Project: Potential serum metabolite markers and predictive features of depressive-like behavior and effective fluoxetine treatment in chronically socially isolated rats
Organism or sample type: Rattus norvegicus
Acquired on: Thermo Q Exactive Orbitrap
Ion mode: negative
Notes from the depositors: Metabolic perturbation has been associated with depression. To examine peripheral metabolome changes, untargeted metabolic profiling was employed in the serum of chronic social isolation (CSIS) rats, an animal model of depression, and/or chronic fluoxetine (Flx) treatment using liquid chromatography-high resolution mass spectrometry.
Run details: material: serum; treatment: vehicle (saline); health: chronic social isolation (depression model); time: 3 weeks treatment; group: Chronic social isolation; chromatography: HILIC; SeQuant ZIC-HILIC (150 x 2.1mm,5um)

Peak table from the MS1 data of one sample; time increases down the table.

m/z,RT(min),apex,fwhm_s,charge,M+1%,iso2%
170.0467,2.93,2.8e4,19,-,-,-
163.9092,2.93,2.8e4,26,-,-,-
174.0416,2.93,2.7e4,19,-,-,-
231.0624,2.93,2.6e4,16,-,-,-
362.1641,2.93,2.1e4,23,-,-,-
231.0877,2.93,2.0e4,19,-,-,-
214.0729,2.93,1.7e4,19,-,-,-
258.0080,2.99,2.8e5,16,-,-,-
179.0027,2.99,2.1e5,13,-,-,-
187.0255,2.99,1.9e5,16,-,-,-
162.0571,2.99,1.8e5,13,-,-,-
484.0011,2.99,1.8e5,13,-,-,-
227.9611,2.99,1.3e5,16,-,-,-
327.1085,2.99,1.2e5,16,-,-,-
129.0337,2.99,1.1e5,16,-,-,-
191.0317,2.99,5.9e4,19,-,-,-
218.0675,2.99,5.5e4,23,-,-,-
188.0571,2.99,5.3e4,19,-,-,-
91.9745,2.99,5.1e4,13,-,-,-
286.9799,2.99,4.6e4,13,-,-,-
294.1379,2.99,4.1e4,13,-,-,-
128.0289,2.99,3.9e4,16,-,-,-
278.0993,2.99,3.9e4,16,-,-,-
99.9267,2.99,3.8e4,29,-,-,-
181.0185,2.99,3.1e4,26,-,-,-
143.0360,2.99,2.9e4,29,-,-,-
164.8919,2.99,2.5e4,29,-,-,-
138.8614,2.99,2.1e4,36,-,-,-
117.9301,2.99,2.0e4,36,-,-,-
284.1251,2.99,1.7e4,13,-,-,-
216.0515,2.99,1.3e4,32,-,-,-
190.0728,3.04,1.8e5,13,-,-,-
556.0522,3.04,1.3e5,13,-,-,-
589.0629,3.04,1.3e5,13,-,-,-
173.0099,3.04,1.3e5,16,-,-,-
363.1661,3.04,1.2e5,13,1,20,-
237.0442,3.04,1.0e5,16,-,-,-
254.0494,3.04,9.9e4,13,-,-,-
162.0406,3.04,9.8e4,13,-,-,-
89.0468,3.04,7.7e4,49,-,-,-
199.0730,3.04,7.3e4,10,-,-,-
162.0497,3.04,4.1e4,16,-,-,-
206.0501,3.04,3.8e4,13,-,-,-
228.9847,3.04,3.5e4,16,-,-,-
444.0896,3.04,3.2e4,16,-,-,-
362.0013,3.04,3.2e4,16,-,-,-
305.1240,3.04,2.5e4,26,-,-,-
134.0623,3.04,1.4e4,46,-,-,-
191.9944,3.04,1.0e4,22,-,-,-
197.0132,3.10,2.2e5,13,-,-,-
201.0887,3.10,1.5e5,16,-,-,-
147.0308,3.10,5.7e4,13,-,-,-
240.0337,3.10,4.8e4,16,-,-,-
213.0135,3.10,4.1e4,19,-,-,-
194.0134,3.10,4.0e4,13,-,-,-
246.0983,3.10,3.6e4,23,-,-,-
185.9945,3.10,3.4e4,26,-,-,-
111.0101,3.10,2.1e4,13,-,-,-
278.1065,3.10,2.0e4,13,-,-,-
225.0445,3.10,2.0e4,19,-,-,-
623.4175,3.10,1.7e4,13,-,-,-
152.9874,3.10,1.6e4,13,-,-,-
230.0130,3.15,2.5e5,13,-,-,-
110.9593,3.15,1.5e5,13,-,-,-
248.0776,3.15,5.7e4,22,-,-,-
155.0127,3.15,5.0e4,19,-,-,-
335.1710,3.15,5.0e4,16,-,-,-
275.0230,3.15,4.7e4,13,-,-,-
270.0594,3.15,2.5e4,16,-,-,-
156.0677,3.15,1.5e4,16,-,-,-
257.0127,3.15,1.5e4,13,-,-,-
246.0159,3.20,1.6e5,48,-,-,-
133.9930,3.20,1.5e5,16,-,-,-
228.0341,3.20,1.4e5,16,-,-,-
146.0470,3.20,1.4e5,16,-,-,-
197.8086,3.20,1.2e5,16,-,-,-
195.8114,3.20,9.5e4,19,-,-,-
216.0565,3.20,8.4e4,22,-,-,-
247.0631,3.20,6.3e4,13,-,-,-
239.0775,3.20,5.6e4,16,-,-,-
199.8057,3.20,5.3e4,19,-,-,-
160.8430,3.20,3.8e4,19,-,-,-
162.8402,3.20,3.2e4,13,-,-,-
218.0561,3.20,2.9e4,19,-,-,-
266.9942,3.20,2.8e4,13,-,-,-
431.2106,3.20,2.6e4,19,-,-,-
331.0130,3.20,2.2e4,19,-,-,-
116.9221,3.20,1.6e4,13,-,-,-
110.0260,3.20,1.5e4,19,-,-,-
273.1092,3.20,1.4e4,13,-,-,-
118.0061,3.20,1.4e4,36,-,-,-
204.0129,3.20,1.2e4,16,-,-,-
206.0462,3.26,2.7e5,16,1,14,-
193.0360,3.26,1.3e5,26,-,-,-
136.9925,3.26,7.1e4,26,-,-,-
445.1142,3.26,2.2e4,13,-,-,-
120.0467,3.26,2.1e4,29,-,-,-
404.2004,3.26,1.6e4,32,-,-,-
595.2027,3.31,8.1e4,13,-,-,-
281.0889,3.31,8.1e4,13,-,-,-
858.5230,3.31,1.1e4,19,-,-,-
126.9111,3.36,2.8e5,13,-,-,-
318.7370,3.36,2.5e5,10,-,-,-
333.0746,3.36,6.1e4,13,-,-,-
417.1399,3.36,5.2e4,13,-,-,-
393.0652,3.36,3.1e4,10,-,-,-
112.9870,3.47,4.6e5,52,-,-,-
496.2734,3.47,4.4e5,16,-,-,-
75.0090,3.47,4.4e5,16,-,-,-
152.0126,3.47,4.1e5,16,-,-,-
154.0157,3.47,3.9e5,13,-,-,-
230.9974,3.47,3.8e5,16,-,-,-
103.0047,3.47,3.6e5,22,-,-,-
510.2527,3.47,3.5e5,16,-,-,-
119.0318,3.47,3.1e5,22,-,-,-
73.0296,3.47,2.7e5,19,-,-,-
72.9932,3.47,2.5e5,13,-,-,-
83.0255,3.47,2.4e5,16,-,-,-
117.0571,3.47,2.4e5,19,-,-,-
403.1972,3.47,2.2e5,19,-,-,-
579.3904,3.47,2.1e5,13,-,-,-
164.0363,3.47,2.0e5,13,-,-,-
89.0028,3.47,2.0e5,22,-,-,-
108.0230,3.47,1.9e5,13,-,-,-
203.0025,3.47,1.8e5,16,-,-,-
146.0623,3.47,1.8e5,13,-,-,-
412.1170,3.47,1.7e5,13,-,-,-
159.0674,3.47,1.7e5,16,-,-,-
133.0155,3.47,1.6e5,19,-,-,-
200.0574,3.47,1.5e5,16,-,-,-
163.0412,3.47,1.5e5,16,-,-,-
130.9311,3.47,1.4e5,19,-,-,-
93.0332,3.47,1.3e5,16,-,-,-
173.0463,3.47,1.1e5,26,-,-,-
140.9874,3.47,1.1e5,26,-,-,-
177.0777,3.47,1.1e5,19,-,-,-
309.1741,3.47,1.1e5,22,-,-,-
512.2679,3.47,1.0e5,10,-,-,-
119.0421,3.47,9.4e4,29,-,-,-
135.0303,3.47,6.0e4,22,-,-,-
121.0671,3.47,5.8e4,19,-,-,-
857.5176,3.47,4.7e4,26,-,-,-
151.0410,3.47,4.7e4,29,-,-,-
165.0203,3.47,4.1e4,26,-,-,-
138.0209,3.47,3.7e4,26,-,-,-
122.9771,3.52,5.1e5,26,-,-,-
145.0517,3.52,4.7e5,13,-,-,-
325.0927,3.52,4.7e5,13,-,-,-
128.9343,3.52,4.3e5,22,-,-,-
181.0516,3.52,4.3e5,16,-,-,-
199.0733,3.52,4.0e5,9,-,-,-
216.9989,3.52,3.8e5,16,-,-,-
86.0001,3.52,3.7e5,32,-,-,-
284.9686,3.52,3.6e5,13,-,-,-
116.9299,3.52,3.6e5,16,-,-,-
131.0361,3.52,3.4e5,13,-,-,-
134.0504,3.52,2.8e5,22,-,-,-
71.0139,3.52,2.7e5,16,-,-,-
217.0690,3.52,2.7e5,13,-,-,-
178.0518,3.52,2.5e5,13,-,-,-
100.9346,3.52,2.4e5,26,-,-,-
101.0254,3.52,2.4e5,16,-,-,-
171.9836,3.52,2.3e5,16,-,-,-
201.0232,3.52,2.3e5,13,-,-,-
130.0522,3.52,2.3e5,16,-,-,-
217.0166,3.52,2.0e5,13,-,-,-
203.0570,3.52,1.9e5,13,-,-,-
325.1846,3.52,1.8e5,13,-,-,-
253.0354,3.52,1.8e5,22,-,-,-
345.1552,3.52,1.7e5,13,-,-,-
265.1476,3.52,1.7e5,13,-,-,-
311.1684,3.52,1.6e5,19,-,-,-
293.1767,3.52,1.4e5,16,-,-,-
113.0259,3.52,1.4e5,13,-,-,-
144.9246,3.52,1.3e5,29,-,-,-
255.9925,3.52,1.2e5,22,-,-,-
205.0361,3.52,1.2e5,19,-,-,-
166.0520,3.52,1.2e5,13,-,-,-
347.1710,3.52,1.1e5,16,-,-,-
105.0205,3.52,1.1e5,19,-,-,-
287.1247,3.52,1.0e5,19,-,-,-
688.9369,3.52,8.8e4,16,-,-,-
885.5507,3.52,8.8e4,16,-,-,-
174.0780,3.52,8.7e4,22,-,-,-
142.0520,3.52,8.7e4,22,-,-,-
221.0120,3.52,8.3e4,16,-,-,-
209.0678,3.52,8.0e4,22,-,-,-
113.0006,3.52,7.5e4,29,-,-,-
158.0833,3.52,7.4e4,22,-,-,-
175.0620,3.52,7.0e4,22,-,-,-
190.0512,3.52,6.8e4,23,-,-,-
79.9575,3.52,6.7e4,26,-,-,-
183.0054,3.52,6.0e4,26,-,-,-
99.0098,3.57,4.8e5,13,-,-,-
147.0310,3.57,4.1e5,19,-,-,-
116.9085,3.57,3.4e5,26,-,-,-
79.9566,3.57,3.1e5,16,-,-,-
345.0219,3.57,2.0e5,13,-,-,-
267.0722,3.57,2.0e5,13,-,-,-
593.3694,3.57,1.6e5,13,-,-,-
